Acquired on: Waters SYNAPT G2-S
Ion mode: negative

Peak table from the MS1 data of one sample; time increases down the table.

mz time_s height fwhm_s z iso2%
313.093 469 1.9e4 6 - -
258.135 469 1.8e4 5 - -
211.063 469 1.8e4 9 - -
623.164 469 1.7e4 7 1 -
355.119 469 1.5e4 10 1 -
288.088 469 1.5e4 5 - -
505.094 469 1.5e4 5 - -
651.105 469 1.4e4 10 1 -
409.062 469 1.3e4 17 - -
453.178 469 1.3e4 13 1 -
331.156 469 1.2e4 7 - -
499.220 469 1.2e4 10 - -
509.169 469 7.0e3 4 - -
391.140 469 6.2e3 6 - -
567.258 469 5.1e3 10 - -
1081.396 469 5.0e3 7 - -
703.284 469 4.4e3 14 - -
413.092 469 4.2e3 4 - -
559.277 470 2.9e4 4 1 -
569.130 470 2.8e4 5 1 -
558.317 470 2.1e4 4 - -
549.249 470 1.9e4 4 - -
667.258 470 1.6e4 6 1 -
393.174 470 9.3e3 9 - -
193.050 470 8.3e3 4 - -
546.073 470 8.3e3 5 - -
481.174 470 6.8e3 8 - -
375.166 470 6.8e3 10 - -
631.079 470 6.4e3 8 - -
494.172 470 5.6e3 4 - -
425.093 470 5.3e3 5 - -
381.191 470 5.1e3 32 - -
305.065 470 4.9e3 4 - -
244.083 470 4.9e3 5 - -
451.198 470 4.1e3 4 - -
543.119 470 4.0e3 8 - -
325.073 470 3.5e3 7 - -
641.149 470 3.4e3 4 - -
371.115 471 3.2e4 5 1 -
144.045 471 2.2e4 4 - -
571.150 471 1.4e4 5 - -
367.098 471 1.3e4 4 - -
423.040 471 9.6e3 10 - -
609.094 471 5.7e3 15 - -
368.117 471 4.8e3 5 - -
609.149 471 3.7e3 8 - -
273.044 471 3.2e3 8 - -
349.167 471 3.2e3 5 - -
289.039 472 2.1e4 7 - -
245.093 472 1.6e4 4 - -
291.000 472 1.6e4 7 - -
685.273 472 1.5e4 10 1 -
471.188 472 1.3e4 6 - -
479.230 472 1.3e4 10 - -
303.055 472 9.2e3 13 - -
382.109 472 9.0e3 4 - -
370.133 472 7.9e3 13 - -
306.139 472 6.8e3 9 - -
395.137 472 6.2e3 10 - -
184.098 472 6.2e3 5 - -
207.069 472 5.6e3 13 - -
487.256 472 4.8e3 16 - -
339.004 472 3.7e3 8 - -
373.150 473 2.9e4 6 - -
507.150 473 2.3e4 6 1 -
339.054 473 2.3e4 8 1 -
455.238 473 2.1e4 4 - -
519.153 473 1.6e4 7 - -
272.990 473 1.5e4 15 - -
330.102 473 1.3e4 6 - -
715.267 473 1.0e4 5 - -
198.113 473 8.9e3 4 - -
374.167 473 7.0e3 8 - -
483.152 473 6.4e3 5 - -
306.978 473 6.1e3 11 - -
329.124 473 6.0e3 12 - -
257.990 473 5.0e3 17 - -
278.106 473 4.1e3 8 - -
441.088 473 3.8e3 4 - -
285.135 473 3.5e3 4 - -
235.100 473 3.2e3 9 - -
459.089 474 2.9e4 4 1 -
579.146 474 2.0e4 8 1 -
539.215 474 1.8e4 12 1 -
764.261 474 1.8e4 5 - -
502.020 474 1.7e4 4 - -
405.120 474 1.6e4 4 - -
481.209 474 1.1e4 10 - -
231.033 474 9.7e3 10 - -
321.137 474 9.0e3 14 - -
725.353 474 7.3e3 6 - -
307.032 474 6.1e3 12 - -
557.225 474 4.4e3 43 - -
435.203 474 4.3e3 8 - -
633.232 474 4.1e3 4 - -
500.259 474 4.0e3 11 - -
494.057 474 3.8e3 4 - -
356.117 474 3.6e3 4 - -
601.126 474 3.2e3 5 - -
471.098 475 3.2e4 6 1 -
429.050 475 3.1e4 10 1 -
613.252 475 2.4e4 4 1 -
270.135 475 1.8e4 6 - -
204.066 475 1.7e4 5 - -
683.259 475 1.7e4 7 1 -
615.268 475 1.6e4 9 1 -
505.173 475 1.3e4 8 - -
376.181 475 1.1e4 6 - -
957.400 475 1.0e4 7 1 -
718.243 475 1.0e4 5 - -
475.199 475 9.9e3 11 1 -
643.172 475 9.9e3 5 - -
327.107 475 9.8e3 11 - -
673.273 475 6.7e3 9 - -
799.231 475 6.5e3 4 - -
801.339 475 5.7e3 5 - -
378.160 475 5.6e3 32 - -
288.145 475 5.4e3 4 - -
529.229 475 5.1e3 9 - -
766.272 475 4.5e3 4 - -
520.187 475 4.5e3 8 - -
591.209 475 4.4e3 4 - -
295.156 475 4.1e3 7 - -
563.220 475 4.1e3 4 - -
359.172 475 4.0e3 5 - -
403.196 475 3.9e3 14 - -
434.187 475 3.7e3 7 - -
279.091 475 3.7e3 6 - -
549.163 475 3.5e3 6 - -
151.076 475 3.3e3 4 - -
347.135 476 2.2e4 9 - -
513.236 476 2.0e4 8 - -
389.146 476 1.5e4 6 - -
363.076 476 1.4e4 16 - -
285.182 476 1.4e4 4 - -
373.187 476 1.3e4 5 - -
425.146 476 1.2e4 9 - -
399.167 476 1.1e4 8 - -
375.181 476 1.1e4 7 - -
256.156 476 8.6e3 10 - -
245.139 476 7.3e3 6 - -
377.161 476 6.0e3 5 - -
266.140 476 6.0e3 4 - -
234.974 476 5.5e3 8 - -
535.220 476 5.2e3 4 - -
657.279 476 5.1e3 18 - -
483.188 476 4.5e3 4 - -
388.144 476 4.0e3 7 - -
488.125 476 4.0e3 5 - -
681.242 476 3.8e3 5 - -
555.246 476 3.5e3 7 - -
411.129 476 3.5e3 4 - -
295.101 476 3.5e3 6 - -
254.140 477 2.2e4 5 - -
527.121 477 2.1e4 4 - -
186.113 477 2.0e4 4 - -
423.167 477 1.8e4 11 1 -
405.178 477 1.8e4 6 - -
423.127 477 1.3e4 6 - -
363.164 477 1.1e4 7 - -
471.223 477 1.0e4 9 - -
397.151 477 9.3e3 6 - -
847.976 477 8.4e3 4 2 -
385.150 477 7.7e3 9 - -
249.080 477 7.5e3 11 - -
255.160 477 7.4e3 6 - -
551.261 477 6.0e3 4 - -
491.230 477 5.3e3 8 - -
774.208 477 4.9e3 6 - -
360.149 477 4.9e3 17 - -
286.167 477 4.8e3 6 - -
359.151 477 4.7e3 5 - -
463.256 477 4.5e3 4 - -
421.152 477 4.3e3 5 - -
243.124 477 3.9e3 8 - -
319.156 477 3.9e3 5 - -
270.081 477 3.9e3 5 - -
329.034 477 3.5e3 5 - -
386.162 477 3.3e3 5 - -
259.028 478 2.3e4 7 - -
541.230 478 2.2e4 24 1 -
652.269 478 2.0e4 9 1 -
173.060 478 1.7e4 11 - -
433.209 478 1.3e4 7 - -
297.098 478 1.1e4 4 - -
125.096 478 1.0e4 4 - -
573.240 478 8.5e3 5 - -
507.187 478 8.0e3 33 - -
437.183 478 7.3e3 5 - -
179.071 478 7.0e3 8 - -
537.235 478 6.7e3 6 - -
297.008 478 6.4e3 10 - -
353.233 478 6.4e3 7 - -
309.145 478 6.3e3 9 - -
539.251 478 5.7e3 8 - -
172.052 478 5.3e3 9 - -
501.235 478 5.0e3 12 - -
164.047 478 4.7e3 5 - -
474.188 478 4.4e3 6 - -
493.172 478 4.1e3 7 - -
531.282 478 3.8e3 9 - -
263.129 478 3.5e3 5 - -
393.053 479 2.0e4 8 - -
195.113 479 2.0e4 4 - -
483.225 479 1.7e4 9 1 -
637.216 479 1.6e4 4 - -
403.162 479 1.3e4 5 - -
557.135 479 1.3e4 17 1 -
495.189 479 1.3e4 7 1 -
453.142 479 1.2e4 5 - -
248.096 479 1.1e4 7 - -
271.065 479 1.1e4 4 - -
357.135 479 1.1e4 4 - -
374.162 479 1.0e4 6 - -
617.284 479 9.7e3 4 - -
487.183 479 9.0e3 5 - -
467.230 479 8.8e3 6 - -
521.167 479 8.7e3 6 - -
381.229 479 8.4e3 4 - -
341.119 479 7.8e3 6 - -
185.118 479 7.6e3 4 - -
418.190 479 6.9e3 7 - -
547.234 479 6.7e3 8 - -
384.113 479 6.5e3 10 - -
281.106 479 4.7e3 7 - -
343.104 479 3.9e3 6 - -
323.061 479 3.7e3 4 - -
304.123 479 3.5e3 8 - -
493.246 480 2.7e4 8 1 -
255.081 480 2.1e4 4 - -
689.305 480 1.8e4 10 1 -
443.193 480 1.6e4 23 1 -
429.214 480 1.5e4 53 - -
370.115 480 1.2e4 6 - -
557.261 480 9.3e3 5 - -
417.177 480 9.2e3 9 - -
435.077 480 7.6e3 6 - -
334.176 480 6.9e3 4 - -
401.180 480 6.5e3 7 - -
429.177 480 6.5e3 47 - -
393.156 480 6.2e3 5 - -
387.239 480 4.9e3 4 - -
406.190 480 4.9e3 4 - -
391.198 480 4.9e3 5 - -
425.092 480 4.7e3 4 - -
388.177 480 4.5e3 5 - -
191.019 480 4.3e3 4 - -
361.187 480 4.1e3 11 - -
459.224 480 4.1e3 10 - -
419.193 480 3.8e3 18 - -
603.268 481 3.1e4 5 1 -
479.194 481 2.4e4 6 1 -
569.208 481 2.1e4 5 1 -
503.157 481 1.9e4 5 - -
345.119 481 1.2e4 6 - -
691.320 481 1.1e4 6 - -
655.299 481 1.1e4 4 - -
489.272 481 1.0e4 4 - -
461.145 481 8.9e3 5 - -
293.176 481 6.2e3 7 - -
519.065 481 5.9e3 4 - -
184.097 481 5.9e3 4 - -
271.155 481 5.4e3 8 - -
463.163 481 5.3e3 8 - -
488.192 481 4.7e3 4 - -
332.157 481 4.2e3 6 - -
409.153 481 3.8e3 5 - -
558.212 482 3.2e4 4 - -
363.181 482 2.8e4 5 - -
214.108 482 2.8e4 4 - -
225.149 482 2.5e4 7 1 -
441.214 482 2.2e4 5 - -
477.142 482 1.4e4 7 - -
645.315 482 7.4e3 5 - -
407.136 482 5.8e3 5 - -
451.199 482 5.0e3 5 - -
639.232 483 2.8e4 4 1 20
380.175 483 2.1e4 9 - -
1164.261 483 1.5e4 8 - -
1164.447 483 1.1e4 12 - -
1166.826 483 9.1e3 9 - -
1095.598 483 9.1e3 8 - -
416.139 483 8.2e3 5 - -
525.145 483 7.6e3 6 - -
563.147 483 5.8e3 8 - -
1099.245 484 2.6e4 7 - -
1164.386 484 1.4e4 9 - -
1164.135 484 1.4e4 9 - -
1095.834 484 1.3e4 11 - -
1164.508 484 1.3e4 11 1 80
1038.119 484 1.3e4 8 3 -
1095.776 484 1.3e4 9 - -
1164.198 484 1.2e4 10 - -
1034.842 484 1.1e4 8 - -
1095.892 484 1.1e4 11 - -
297.113 484 1.1e4 5 - -
983.481 484 9.6e3 9 - -
1034.786 484 9.6e3 9 - -
1098.127 484 9.3e3 9 - -
465.214 484 9.1e3 7 - -
1098.010 484 8.4e3 8 - -
288.985 484 8.0e3 15 - -
1098.070 484 7.5e3 7 - -
401.145 484 7.4e3 7 - -
114.684 484 7.3e3 8 - -
1097.892 484 7.2e3 6 - -
1165.882 484 5.8e3 8 2 -
1097.006 484 5.3e3 7 - -
289.166 484 4.0e3 10 - -
1167.007 485 2.9e4 9 2 -
1167.756 485 2.3e4 7 2 -
1037.284 485 2.2e4 9 3 -
1037.784 485 2.2e4 7 2 -
1037.340 485 2.2e4 10 3 -
1037.227 485 2.0e4 7 3 -
1167.695 485 2.0e4 8 2 -
301.180 485 1.6e4 7 - -
982.848 485 1.6e4 7 1 -
982.795 485 1.6e4 8 1 -
982.901 485 1.4e4 7 1 -
348.148 485 1.3e4 12 - -
449.183 485 1.3e4 5 - -
1095.715 485 1.3e4 9 - -
1099.128 485 1.3e4 10 - -
982.638 485 1.3e4 6 - -
983.533 485 1.2e4 7 - -
983.691 485 1.2e4 7 - -
982.691 485 1.2e4 7 - -
1099.006 485 1.2e4 9 1 -
1166.699 485 1.1e4 9 - -
983.586 485 1.1e4 10 - -
405.120 485 1.0e4 5 - -
653.283 485 1.0e4 10 - -
1034.896 485 1.0e4 10 1 45
1164.073 485 9.6e3 8 2 -
1037.120 485 8.5e3 10 - -
1095.480 485 8.3e3 4 - -
1095.541 485 8.0e3 8 - -
1166.445 485 7.9e3 9 - -
114.705 485 7.8e3 5 - -
1034.731 485 7.3e3 9 3 -
1034.676 485 7.2e3 8 3 -
114.676 485 7.2e3 8 - -
1097.951 485 6.9e3 8 - -
933.655 485 6.8e3 7 - -
1034.616 485 6.6e3 4 3 -
1166.252 485 6.1e3 9 2 -
983.375 485 6.0e3 7 - -
933.756 485 5.8e3 8 - -
1037.008 485 5.8e3 7 - -
1037.062 485 5.7e3 7 - -
934.408 485 5.6e3 8 - -
934.458 485 5.1e3 5 - -
1097.124 485 4.7e3 7 - -
453.214 485 4.6e3 7 - -
378.195 485 4.5e3 17 - -
1095.417 485 4.2e3 7 - -
387.166 486 3.1e4 6 1 -
1037.395 486 3.0e4 8 1 -
1098.360 486 2.7e4 8 1 -
1098.831 486 2.5e4 10 1 -
1167.634 486 2.5e4 10 2 -
1098.299 486 2.4e4 8 1 -
1166.945 486 2.1e4 9 1 49
1099.186 486 2.0e4 9 - -
1037.729 486 1.9e4 8 2 -
1167.818 486 1.6e4 9 1 29
335.186 486 1.6e4 11 1 -
1167.884 486 1.6e4 10 1 -
982.950 486 1.6e4 7 1 -
1164.322 486 1.5e4 10 - -
1098.243 486 1.4e4 8 - -
515.251 486 1.4e4 8 - -
982.743 486 1.4e4 8 1 -
983.640 486 1.3e4 8 - -
1038.063 486 1.2e4 9 3 -
435.130 486 1.2e4 5 - -
670.282 486 1.1e4 13 - -
1098.184 486 1.1e4 8 - -
983.004 486 1.0e4 8 1 -
303.196 486 1.0e4 6 - -
933.556 486 9.8e3 7 1 -
1097.836 486 9.3e3 7 - -
385.187 486 9.2e3 5 - -
982.584 486 8.9e3 8 - -
1095.654 486 8.8e3 9 - -
294.138 486 8.1e3 5 - -
983.428 486 8.0e3 6 - -
333.207 486 7.8e3 17 - -
983.111 486 7.1e3 7 - -
933.709 486 7.0e3 5 - -
1097.533 486 6.6e3 6 - -
1097.715 486 6.3e3 8 - -
980.480 486 5.7e3 7 - -
1166.133 486 5.4e3 6 2 -
114.718 486 5.3e3 6 - -
933.858 486 4.7e3 6 2 -
1098.891 488 2.0e4 8 1 -
304.083 488 1.4e4 7 - -
1098.950 488 1.3e4 8 1 -
